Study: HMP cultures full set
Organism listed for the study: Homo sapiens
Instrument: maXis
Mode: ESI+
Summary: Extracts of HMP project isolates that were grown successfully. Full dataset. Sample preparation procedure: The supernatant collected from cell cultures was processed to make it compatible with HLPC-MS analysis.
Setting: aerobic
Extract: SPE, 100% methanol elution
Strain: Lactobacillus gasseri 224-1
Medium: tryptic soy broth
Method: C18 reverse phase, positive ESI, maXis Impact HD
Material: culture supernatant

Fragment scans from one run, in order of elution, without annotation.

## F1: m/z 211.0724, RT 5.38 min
86.0591: 11%; 98.0227: 6%; 102.9303: 4%; 114.0463: 5%; 163.9458: 4%; 164.0114: 4%; 167.0983: 4%; 176.9041: 4%; 183.0825: 16%; 211.0717: 100%.

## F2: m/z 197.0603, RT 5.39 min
98.0011: 6%; 98.0219: 14%; 113.0279: 6%; 115.9150: 6%; 124.0641: 10%; 127.0376: 6%; 154.0066: 7%; 170.9506: 6%; 174.9097: 5%; 197.0618: 100%.

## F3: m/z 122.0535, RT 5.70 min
103.0193: 3%; 105.0315: 100%; 106.0333: 10%; 122.0534: 25%.

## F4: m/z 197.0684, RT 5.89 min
74.9001: 12%; 86.0270: 6%; 96.8614: 5%; 98.0229: 5%; 124.0715: 6%; 125.0341: 9%; 151.0992: 8%; 169.0826: 6%; 179.0504: 6%; 197.0677: 100%.

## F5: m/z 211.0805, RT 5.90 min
86.0640: 17%; 114.0526: 3%; 123.0272: 4%; 127.0551: 4%; 138.9486: 3%; 155.1107: 5%; 167.0544: 3%; 168.0856: 2%; 183.0921: 12%; 211.0796: 100%.

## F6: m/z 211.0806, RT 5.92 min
86.0623: 17%; 98.0231: 6%; 121.0747: 3%; 127.0437: 7%; 138.0833: 6%; 139.0855: 3%; 154.0239: 4%; 166.9698: 4%; 194.0091: 3%; 211.0818: 100%.

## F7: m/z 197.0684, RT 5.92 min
78.9520: 6%; 80.9171: 6%; 84.9226: 5%; 98.0236: 7%; 123.9989: 6%; 124.0715: 17%; 152.0517: 5%; 154.0240: 12%; 184.0059: 10%; 197.0679: 100%.

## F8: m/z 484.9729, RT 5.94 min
165.0180: 3%; 227.9509: 4%; 261.8065: 4%; 285.9498: 3%; 286.9181: 4%; 357.0247: 3%; 359.1414: 4%; 364.0860: 4%; 408.9243: 4%; 484.9714: 100%.

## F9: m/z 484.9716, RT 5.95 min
189.9030: 4%; 265.0630: 4%; 288.9831: 3%; 289.0177: 4%; 299.9603: 4%; 340.9042: 4%; 428.0442: 5%; 445.4105: 5%; 465.0073: 4%; 484.9733: 100%.

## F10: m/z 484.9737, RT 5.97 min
129.9989: 11%; 162.9623: 16%; 228.7984: 12%; 272.9366: 11%; 290.7527: 11%; 301.9947: 10%; 324.9362: 11%; 409.3762: 13%; 427.1365: 11%; 484.9737: 100%.

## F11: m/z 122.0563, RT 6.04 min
79.0223: 3%; 103.0215: 4%; 105.0344: 100%; 106.0366: 12%; 113.9310: 2%; 122.0558: 40%.

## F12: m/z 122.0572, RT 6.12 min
79.0226: 3%; 105.0347: 100%; 106.0395: 12%; 122.0567: 35%.

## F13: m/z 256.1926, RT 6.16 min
86.0260: 6%; 88.0431: 10%; 102.0556: 7%; 139.0659: 6%; 144.0572: 14%; 158.1035: 8%; 178.9324: 5%; 215.8320: 6%; 235.8267: 7%; 256.1927: 100%.

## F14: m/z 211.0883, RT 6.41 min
86.0663: 26%; 98.0289: 15%; 114.0617: 8%; 147.9942: 10%; 159.0755: 12%; 165.0164: 9%; 177.0564: 10%; 183.1045: 15%; 195.0706: 9%; 211.0882: 100%.

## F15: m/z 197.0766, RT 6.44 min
79.0219: 5%; 127.0485: 6%; 137.0119: 8%; 141.0990: 7%; 152.0721: 5%; 154.0320: 11%; 156.1067: 12%; 169.0867: 15%; 192.9544: 7%; 197.0740: 100%.

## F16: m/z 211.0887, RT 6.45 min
86.0506: 4%; 86.0648: 12%; 95.0083: 3%; 95.0567: 5%; 98.0307: 3%; 135.0541: 3%; 138.0947: 7%; 183.0998: 6%; 209.0771: 5%; 211.0892: 100%.

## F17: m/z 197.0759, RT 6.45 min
83.0210: 8%; 98.0270: 23%; 117.8985: 7%; 141.0980: 8%; 154.8961: 8%; 168.0206: 7%; 169.0880: 16%; 191.9370: 11%; 197.0768: 100%.

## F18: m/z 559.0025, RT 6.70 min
222.9910: 3%; 223.0216: 4%; 226.9765: 3%; 262.0422: 3%; 286.9389: 4%; 300.9914: 3%; 356.9781: 4%; 357.9822: 4%; 361.1133: 4%; 559.0027: 100%.

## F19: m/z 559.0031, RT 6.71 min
209.9591: 2%; 225.0059: 3%; 226.9890: 2%; 286.9419: 2%; 355.9860: 2%; 356.9832: 4%; 372.0109: 2%; 373.0120: 5%; 431.0018: 2%; 559.0013: 100%.

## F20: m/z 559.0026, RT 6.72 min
98.0302: 2%; 210.9599: 3%; 224.9904: 5%; 279.0509: 2%; 282.9748: 2%; 298.9903: 3%; 356.0036: 2%; 356.9856: 6%; 373.0115: 2%; 559.0011: 100%.

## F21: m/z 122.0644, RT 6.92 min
79.0312: 2%; 95.0207: 3%; 105.0403: 100%; 106.0182: 3%; 106.0441: 16%; 107.9806: 2%; 122.0641: 28%.

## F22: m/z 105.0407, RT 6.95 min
80.0359: 5%; 95.0239: 6%; 103.0292: 12%; 105.0420: 100%.

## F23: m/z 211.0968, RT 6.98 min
86.0711: 7%; 87.0771: 5%; 91.0270: 6%; 98.0305: 14%; 98.9479: 9%; 138.1005: 10%; 140.1133: 10%; 183.1087: 10%; 185.1299: 8%; 211.0983: 100%.

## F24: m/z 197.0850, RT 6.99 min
76.9815: 9%; 98.0345: 7%; 138.0212: 10%; 153.0306: 9%; 154.0332: 5%; 169.0927: 7%; 197.0857: 100%.

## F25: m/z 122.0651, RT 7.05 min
79.0274: 3%; 103.0247: 3%; 105.0411: 100%; 106.0430: 12%; 122.0655: 23%.

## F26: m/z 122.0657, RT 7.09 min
79.0262: 4%; 103.0256: 3%; 105.0009: 2%; 105.0412: 100%; 106.0457: 18%; 122.0659: 28%.

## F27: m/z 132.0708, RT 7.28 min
86.0714: 100%; 87.9766: 13%; 96.9805: 13%; 105.9876: 37%; 106.9936: 20%; 108.9903: 15%; 111.9894: 12%; 119.9979: 17%.

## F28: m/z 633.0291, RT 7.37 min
224.9929: 2%; 266.9495: 2%; 268.9475: 2%; 299.0145: 4%; 355.0013: 3%; 373.0296: 5%; 429.0138: 2%; 430.0025: 2%; 431.0038: 2%; 633.0314: 100%.

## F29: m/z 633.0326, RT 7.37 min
223.0229: 4%; 225.0064: 3%; 297.0183: 2%; 299.0201: 2%; 355.0029: 3%; 356.0027: 2%; 357.0006: 4%; 372.0352: 4%; 373.0299: 4%; 633.0322: 100%.

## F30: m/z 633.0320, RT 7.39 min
223.0193: 4%; 226.9916: 5%; 299.0171: 3%; 356.9986: 6%; 371.0291: 3%; 372.0327: 2%; 447.0260: 6%; 493.8070: 2%; 631.3192: 3%; 633.0302: 100%.
